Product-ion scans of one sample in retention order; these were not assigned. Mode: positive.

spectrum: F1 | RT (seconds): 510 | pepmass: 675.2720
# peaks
675.2719 100
184.0696 89
409.1667 7
337.3035 5
124.9981 4
471.1214 4
350.2949 3
351.2427 3
655.3064 3
410.1741 3

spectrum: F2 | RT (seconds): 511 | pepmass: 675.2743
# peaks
675.2737 100
184.0704 43
367.1867 16
350.2971 8
409.1669 7
471.1308 5
351.2496 4
374.2119 4
187.1455 4
351.2116 3
368.1939 3
349.2641 3
290.0997 3
185.0759 3
329.2455 3
337.3066 3
351.2985 3
124.9997 3
107.0888 2
143.1020 2
410.1682 2
98.9813 2
114.0524 2
134.1029 2
673.2744 2
155.0105 2
212.8345 2
133.0936 2

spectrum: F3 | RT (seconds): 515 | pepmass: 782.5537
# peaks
146.9790 100
184.0702 76
782.5558 75
599.4926 53
723.4836 50
577.5109 35
600.4938 32
724.4872 27
578.5145 21
343.1883 15
601.5009 8
467.2471 7
239.2342 6
780.5464 6
725.4850 5
265.2451 5
597.4698 5
361.1979 5
579.5103 5
721.4683 5
526.3141 4
148.9836 4
481.2545 3
468.2434 3
185.0739 3
600.6147 3

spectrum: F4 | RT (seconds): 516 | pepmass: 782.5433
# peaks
146.9769 100
184.0666 98
782.5433 72
723.4693 48
599.4814 44
577.5021 36
724.4740 23
600.4838 19
343.1817 15
578.5027 10
467.2355 5
305.2346 5
579.5051 5
725.4821 4
597.3885 4
124.9938 4
601.4899 4
780.5259 4
239.2287 4
135.1113 4
441.2258 4
468.2422 4
147.9799 4
726.4759 3

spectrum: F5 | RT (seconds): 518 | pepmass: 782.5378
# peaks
184.0658 100
146.9759 94
782.5380 73
723.4646 51
599.4786 45
577.4954 32
724.4674 27
600.4790 21
578.5009 14
601.4802 6
725.4764 6
597.4538 6
164.9879 5
147.9801 5
239.2278 5
526.3045 5
265.2423 4
468.2417 4
780.5176 4
124.9929 4
481.2459 4
467.2370 4
185.0680 4
579.5029 4
721.4387 4
123.1140 3
441.2299 3
726.4795 3

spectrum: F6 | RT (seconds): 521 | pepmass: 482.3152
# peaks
341.2984 100
342.3034 30
310.3030 21
184.0735 10
267.2639 9
343.3027 9
285.2722 8
173.0180 7
193.1519 7
155.0057 6
337.2021 6
91.0501 6
421.2596 6
161.1298 6
339.2952 6
220.9774 5
311.3120 5
284.8872 5
312.0718 5
135.0477 5
142.0206 5
102.0658 5
124.9951 5
146.0963 5
159.1022 4
281.1153 4
151.0191 4
396.3774 4

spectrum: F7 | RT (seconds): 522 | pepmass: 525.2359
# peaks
525.2352 100
184.0713 50
341.3019 12
391.1613 8
104.1069 8
185.0739 6
342.3087 4
361.1502 3
350.3824 3
258.1049 2
507.3632 2
155.0087 2
97.1025 2
506.3668 2
173.0198 2
125.0000 2
166.0564 2
523.3537 2
266.2565 2
465.2237 2

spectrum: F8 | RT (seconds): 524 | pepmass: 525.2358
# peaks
525.2352 100
184.0717 52
341.3034 16
104.1057 12
350.3752 7
391.1622 7
125.0011 6
342.3080 6
155.0091 5
185.0733 5
354.2933 2
506.3545 2
258.1082 2
385.2752 2
167.9791 2
461.2534 2
133.0656 2
351.3763 2
361.1559 2
113.0557 2
285.2754 2
105.1161 2
314.1117 2
196.0287 2
235.1565 2
309.1191 2
131.9649 2
245.1019 2

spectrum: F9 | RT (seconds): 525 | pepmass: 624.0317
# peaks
622.0284 100
540.0042 13
477.9866 5
558.0135 4
393.9677 4
475.9906 3

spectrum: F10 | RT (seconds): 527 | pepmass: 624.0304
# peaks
622.0283 100
540.0054 12
477.9880 5
558.0145 4
393.9687 3
475.9922 3

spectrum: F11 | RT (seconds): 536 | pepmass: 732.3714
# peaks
184.0718 100
204.0866 19
138.0533 15
554.5155 12
282.2778 9
186.0747 9
279.0020 7
422.0594 6
297.0065 6
555.5132 6
218.9785 6
185.0746 5
399.0490 5
362.0411 5
291.0040 5
233.9906 5
236.9882 5
401.0410 4
366.1369 4
280.9890 4
283.2838 4
350.1462 4
424.0484 4
381.0273 4
383.0357 4
496.3360 4
168.0656 4
417.0461 4

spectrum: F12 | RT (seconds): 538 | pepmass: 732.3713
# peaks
184.0718 100
204.0854 28
138.0535 23
186.0744 18
168.0644 13
278.9981 12
554.5147 11
126.0541 11
381.0278 9
339.0185 9
366.1395 8
422.0599 8
555.5109 7
262.0019 7
572.5159 7
127.0616 7
178.9679 6
144.0642 6
185.0728 6
341.0196 5
282.2794 5
419.0579 5
278.0164 5
385.0190 4
124.9980 4
512.1930 4
200.9707 4
382.0266 4

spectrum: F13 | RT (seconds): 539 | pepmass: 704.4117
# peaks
138.0540 100
204.0864 80
554.5105 66
186.0760 50
168.0643 47
572.5204 46
282.2782 45
555.5153 31
126.0548 21
184.0739 18
366.1372 18
300.2855 17
144.0643 17
573.5240 17
536.4965 16
264.2649 15
283.2819 13
205.0891 12
252.2681 10
272.2557 9
574.5236 8
537.5059 8
507.5027 8
145.0669 7
556.5231 7
187.0792 7
518.4873 7
139.0565 7

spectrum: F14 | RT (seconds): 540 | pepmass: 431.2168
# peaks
431.2141 100
184.0691 16
169.0255 10
183.0481 10
204.0959 10
200.0343 9
152.0684 9
155.1008 9
185.0815 9
217.0853 8
331.1850 8
152.9743 8
239.1113 8
106.8779 8
369.4008 8
163.0167 8
159.0193 8
249.1080 8
185.0164 8
98.9834 7
133.9268 7
173.1333 7
194.9948 7
326.2799 7
176.9572 7
374.1764 7
408.1713 7
137.0550 7

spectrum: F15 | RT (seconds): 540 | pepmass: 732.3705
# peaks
184.0718 100
168.0643 14
204.0856 11
185.0752 11
138.0549 10
300.2887 8
278.9985 7
280.0041 7
186.0731 5
422.0592 5
554.5150 5
424.0576 5
126.0530 5
419.0456 4
159.9883 4
341.3104 4
399.0415 4
574.5259 4
355.2151 4
124.9992 4
546.1921 4
236.9951 4
297.0076 4
299.0103 4
487.2349 4
572.5184 3
226.0440 3
152.0120 3

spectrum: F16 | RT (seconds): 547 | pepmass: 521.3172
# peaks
521.3165 100
184.0699 32
104.1057 4
350.3777 4
379.2545 4
519.4128 4
461.3650 4
519.3442 3
113.0083 3
163.9918 3
171.1655 3
123.1160 3
477.3585 3
504.3788 3
155.0053 3
465.2628 3
241.0681 3
449.2325 3
256.1258 3
365.1997 3
107.0477 3
323.1539 3
347.2568 3
299.1954 3
184.1051 3
341.2489 3
342.3477 3
379.1848 2

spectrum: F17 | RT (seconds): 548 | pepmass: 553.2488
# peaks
553.2472 100
142.9368 19
411.3755 18
412.3796 11
184.0732 11
419.1763 10
381.4059 8
119.0834 7
155.0062 7
216.0626 6
173.0170 5
319.1606 5
189.9193 5
259.0449 5
333.2003 5
177.1344 5
430.7729 5
184.0053 4
418.6599 4
165.1061 4
142.9762 4
489.0510 4
115.0736 4
400.2582 4
207.2057 4
248.1250 4
95.0869 4
414.1210 4

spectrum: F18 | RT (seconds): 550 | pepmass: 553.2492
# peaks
553.2504 100
142.9364 77
411.3736 51
412.3797 27
380.3885 20
419.1811 19
184.0700 15
301.1757 13
205.1422 12
369.3293 12
116.0523 12
123.1139 12
163.0820 12
297.2578 11
431.3838 11
381.3809 11
382.3304 11
550.2671 11
435.2816 10
105.0621 10
268.0868 10
387.3060 10
368.0658 10
372.1767 10
142.0222 10
144.9417 10
162.1035 10
233.0410 10

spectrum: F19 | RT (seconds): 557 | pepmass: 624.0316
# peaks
622.0284 100
540.0046 11
477.9877 4
558.0150 4
475.9913 3

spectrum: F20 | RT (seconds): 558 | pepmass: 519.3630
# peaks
519.3608 100
184.0720 20
463.2964 14
235.1292 10
119.0857 9
424.7373 9
285.1292 9
125.0323 8
459.1471 8
104.1136 8
167.1032 8
466.2619 8
249.1143 8
477.2409 7
229.0335 7
448.3584 7
333.1378 7
98.9841 7
195.1420 7
173.0942 7
339.2279 7
389.3004 7
168.1171 7
419.3144 7
255.1554 7
337.1661 7
116.0361 6
329.1372 6

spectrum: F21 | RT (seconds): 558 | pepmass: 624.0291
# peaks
622.0237 100
540.0000 12
477.9832 5
558.0107 4
393.9662 3
475.9882 3

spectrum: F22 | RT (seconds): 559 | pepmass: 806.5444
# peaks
184.0712 100
146.9791 12
749.5013 11
625.5060 10
603.5220 6
161.0965 5
806.5430 5
185.0722 4
626.5087 4
124.9975 4
245.0896 3

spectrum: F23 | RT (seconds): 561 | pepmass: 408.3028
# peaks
250.1736 100
178.1184 59
206.1476 45
192.1333 42
221.1701 37
339.2160 31
321.2109 27
164.1010 21
136.0692 18
357.2205 17
137.0807 15
179.1289 14
165.1062 14
266.1721 13
251.1753 12
283.2069 10
143.0735 10
150.0904 10
369.1942 10
184.0684 10
122.0611 9
273.0107 9
193.0247 9
351.2391 9
163.1022 9
207.1543 9
229.9772 9
67.0888 9

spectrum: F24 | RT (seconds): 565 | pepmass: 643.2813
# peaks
643.2837 100
133.0825 5
236.9454 4
184.0685 4
210.1139 4
623.3132 3
122.0594 3
640.8117 3
212.2601 3
115.9664 3
151.1047 3
165.0266 3
583.3585 3
300.7852 3
365.3441 3
322.0107 3
161.9892 3
403.3143 3
156.9916 3
584.4488 3
155.0101 3
206.1593 3
262.2888 3
297.1181 3
121.0250 3
144.0783 3
228.9378 3
421.2373 3

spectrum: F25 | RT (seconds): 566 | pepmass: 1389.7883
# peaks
204.0831 100
512.1893 57
366.1333 37
536.4970 20
186.0724 18
138.0530 17
168.0633 16
518.4856 16
205.0861 15
350.1383 15
513.1954 14
698.5464 12
537.4977 11
264.2646 9
519.4876 7
506.4876 7
860.5945 6
265.2659 4
528.1928 4
699.5466 3
126.0559 3

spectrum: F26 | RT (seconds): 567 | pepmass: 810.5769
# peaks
184.0682 100
146.9780 14
808.5594 10
185.0707 8
749.4868 8
810.5757 8
625.5015 7
603.5181 6
750.4885 4
626.4996 4
751.4314 4

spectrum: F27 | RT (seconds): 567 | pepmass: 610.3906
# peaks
425.3868 100
426.3919 28
438.3812 20
155.0056 18
173.0156 17
98.9809 10
505.3469 9
106.0453 6
184.0679 5
371.2091 5
427.3889 5
109.0967 5
242.0334 5
439.3834 4
260.0428 4
168.0564 3
351.3479 3
506.3499 3
95.0829 3
387.1944 3
506.3943 3
110.1010 3
124.9982 3
177.1082 3
61.0514 3
227.0620 3
427.4648 3
279.1462 3

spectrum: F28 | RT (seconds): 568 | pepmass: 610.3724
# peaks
425.3736 100
426.3766 28
155.0021 27
173.0103 23
98.9787 15
438.3685 14
242.0293 11
427.3792 9
505.3340 6
351.3386 6
106.0431 4
184.0628 4
506.3344 4
260.0323 3
109.0954 3
428.3967 3
422.4769 3
215.0839 3
155.0282 3
186.9965 3
140.0612 3
221.2197 3
247.1659 3
333.1525 3
471.2720 3

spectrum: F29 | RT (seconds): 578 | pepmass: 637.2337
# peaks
581.1768 100
393.0415 46
336.9852 42
525.1198 35
582.1799 33
637.2333 31
526.1241 12
147.0992 11
469.0639 7
394.0439 7
583.1815 6
239.0189 6
337.9882 5

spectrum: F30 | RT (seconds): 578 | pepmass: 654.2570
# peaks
581.1765 100
637.2321 65
582.1804 32
638.2352 25
525.1219 24
393.0422 21
336.9853 17
583.1814 7
639.2375 7
469.0625 6
394.0443 5
526.1246 4
239.0204 4

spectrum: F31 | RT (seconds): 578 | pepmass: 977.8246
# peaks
659.2120 100
660.2151 44
637.2324 18
661.2183 9
581.1766 7
638.2352 5

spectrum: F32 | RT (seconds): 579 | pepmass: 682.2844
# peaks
582.1789 100
638.2368 80
583.1805 48
581.1761 47
393.0393 43
526.1228 40
639.2358 33
637.2310 23
394.0445 21
525.1196 19
336.9867 14
337.9891 13
527.1267 10
584.1849 10
148.1041 9
395.0471 9
469.0629 9
147.0985 7
240.0241 6
470.0670 6
338.9903 5
311.2625 5
471.0702 5
528.1268 5
260.9638 4
239.0210 4
184.0504 4
582.1082 3

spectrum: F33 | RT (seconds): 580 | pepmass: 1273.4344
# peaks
637.2219 100
638.2242 32
581.1661 30
582.1685 9
639.2262 6

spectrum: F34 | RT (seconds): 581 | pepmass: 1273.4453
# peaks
637.2261 100
581.1706 37
638.2289 33
582.1726 12
639.2315 6
525.1127 4

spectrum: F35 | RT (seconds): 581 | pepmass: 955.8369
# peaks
637.2261 100
581.1709 82
638.2285 43
582.1727 25
525.1155 12
639.2308 9
393.0378 6
583.1746 6
336.9810 4

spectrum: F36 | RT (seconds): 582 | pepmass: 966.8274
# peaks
637.2252 100
659.2051 94
581.1700 64
660.2072 41
638.2274 36
582.1738 21
525.1113 13
661.2089 12
639.2319 11
393.0374 7
583.1746 6
336.9805 5
659.2925 4
640.2271 4
184.0499 3
677.2042 3
526.1179 3

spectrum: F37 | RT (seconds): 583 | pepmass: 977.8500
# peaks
659.2263 100
660.2281 35
637.2459 11
581.1907 8
661.2275 7
638.2529 7
184.0573 7
583.1852 4

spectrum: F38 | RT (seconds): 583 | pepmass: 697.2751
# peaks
659.2271 100
660.2296 31
581.1873 19
637.2471 11
582.1962 7
264.2447 6
525.1294 6
638.2467 5
336.9886 4
138.0406 3
536.4569 3

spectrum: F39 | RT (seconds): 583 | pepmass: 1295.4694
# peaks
659.2241 100
660.2314 45
184.0545 22
637.2496 19
661.2325 15
638.2445 9
660.1306 8
312.0276 8
624.8228 7
662.2320 7
677.2449 7
715.2534 7
753.6851 7
749.4565 7
565.0770 6
604.5495 6
213.9878 6
611.3618 6
383.2180 5
463.1533 5
625.4710 5
139.0937 5
143.0860 5
1280.6497 5
468.2190 5
684.7430 5
528.0326 5
692.2481 5

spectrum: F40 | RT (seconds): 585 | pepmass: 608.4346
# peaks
184.0646 100
104.1011 22
608.4378 14
258.1047 10
425.3786 8
173.0141 7
166.0491 7
426.3819 6
402.3472 5
590.4216 5
81.8686 5
347.1665 5
185.0649 5
192.0992 4
205.0779 4
438.4482 4
167.0804 4
412.7562 4
158.1037 4
124.9917 4
289.1043 4
606.4763 4
436.3531 4
316.9903 4
545.4205 4
248.1223 4
520.4911 4
340.2166 4

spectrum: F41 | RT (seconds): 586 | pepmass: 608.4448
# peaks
184.0674 100
608.4454 33
104.1033 26
425.3858 18
258.1007 10
590.4363 10
426.3865 10
185.0727 9
199.0331 9
506.3464 6
209.0746 5
78.9629 5
124.9948 5
481.3753 5
439.3721 5
453.3224 5
95.0833 5
245.2264 5
590.4857 5
251.1983 5
293.1999 5
327.2199 5
605.5172 5
191.0983 5
280.9649 4
141.9816 4
383.2022 4
456.2346 4

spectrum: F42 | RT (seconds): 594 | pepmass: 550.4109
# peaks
378.4014 100
396.4066 41
379.4049 40
311.2850 30
107.0470 28
550.4151 28
153.0198 23
506.3501 23
397.4201 22
532.4084 21
510.3969 18
184.0698 18
166.0964 17
98.9845 17
124.9947 15
334.1795 15
509.3791 13
476.3746 13
124.0191 12
339.1522 12
448.2458 11
407.4021 11
307.2647 11
337.3651 11
548.0618 10
395.0397 10
395.1108 10
419.2993 10

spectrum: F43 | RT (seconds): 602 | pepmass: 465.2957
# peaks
465.2951 100
135.0819 22
449.2263 20
124.9968 18
113.0000 18
463.3894 18
171.0839 16
191.0981 15
283.1024 15
163.0173 13
285.1228 13
422.1974 13
137.1017 12
169.0231 12
179.1083 12
180.9994 12
214.1085 12
163.1087 12
184.0716 12
420.2840 12
137.1412 12
229.9672 12
295.1854 12
183.1747 11
297.9857 11
148.9715 11
194.9728 11
368.8017 11

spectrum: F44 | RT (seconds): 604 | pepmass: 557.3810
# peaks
217.0838 100
482.3741 46
247.0956 40
483.3753 25
216.0788 17
248.0990 17
405.2093 16
345.1333 14
155.1010 13
175.0712 12
506.3610 11
131.0737 11
267.2697 10
313.1375 10
291.0840 10
159.0446 10
189.0947 10
199.0798 10
319.1920 10
123.1170 9
117.0727 9
243.1303 9
317.2028 9
266.0459 9
97.0881 9
173.0734 9
240.0900 9
129.0539 9

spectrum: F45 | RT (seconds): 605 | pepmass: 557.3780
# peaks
217.0831 100
482.3710 41
247.0944 29
216.0753 27
175.0735 17
506.3598 15
248.0966 14
291.0840 13
483.3776 12
401.2013 12
484.3821 11
292.0839 11
257.0774 10
519.2729 10
265.0518 10
219.0920 9
235.2102 9
554.5530 9
471.2688 8
174.9865 8
180.0368 8
273.0673 8
316.1856 8
475.2997 8
159.0310 7
168.0415 7
280.0453 7
481.3582 7

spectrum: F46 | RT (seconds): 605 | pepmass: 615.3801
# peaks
199.0196 100
615.3810 56
613.4380 21
200.0205 20
144.0634 17
557.3875 17
126.0547 15
184.0696 13
341.1875 13
181.0083 12
199.0505 12
150.9837 12
439.3526 12
291.9345 11
152.0799 11
137.0961 11
201.0169 11
367.1521 10
151.0716 10
453.9078 10
480.8976 10
182.0079 10
201.1537 10
337.1643 10
438.3404 9
350.0117 9
310.2194 9
257.2730 9

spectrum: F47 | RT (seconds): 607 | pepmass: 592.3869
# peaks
151.0719 100
416.3578 92
217.0810 32
175.0725 27
417.3618 23
482.3668 21
191.1040 17
152.0775 14
184.0700 13
104.1043 12
150.0657 9
483.3714 8
247.0919 6
176.0734 6
218.0838 6
216.0722 6
141.0172 6
418.3651 5
441.3667 5
373.3072 4
113.0222 4
291.0768 3
95.0827 3
123.0784 3
192.1047 3
557.3734 3
189.0830 3

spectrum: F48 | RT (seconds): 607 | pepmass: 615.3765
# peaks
199.0170 100
615.3755 34
557.3903 30
204.0825 28
558.0040 25
184.0693 21
200.0237 19
151.0754 18
181.0029 17
523.5187 17
540.0002 17
459.3628 15
301.1353 15
441.2930 15
522.4973 14
329.2361 14
158.1563 14
558.3852 13
424.0972 12
186.0762 12
223.1398 12
241.7745 12
260.0301 12
265.9452 12
517.3700 12
284.2905 11
445.2310 11
573.2713 11

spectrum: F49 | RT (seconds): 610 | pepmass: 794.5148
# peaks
184.0695 100
611.4530 17
185.0728 11
735.4432 10
612.4538 8
794.5124 7
736.4449 5
186.0723 3
613.4651 3
737.4561 3

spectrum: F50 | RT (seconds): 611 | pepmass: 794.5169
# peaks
184.0699 100
611.4534 29
185.0727 14
735.4438 13
612.4570 10
794.5148 8
736.4457 5
613.4597 4
737.4554 4

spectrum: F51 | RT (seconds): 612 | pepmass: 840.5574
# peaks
184.0699 100
781.4834 58
657.4946 57
840.5573 26
658.4971 25
782.4873 22
185.0734 8
838.5346 8
146.9786 8
659.4918 7
655.4745 7
186.0714 6
783.4897 6
779.4698 6
124.9985 5
305.9730 4
660.4512 3
653.4720 3

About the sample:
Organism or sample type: Homo sapiens
MS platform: maXis
Sample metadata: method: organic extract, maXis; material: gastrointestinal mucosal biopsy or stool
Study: Human dataset
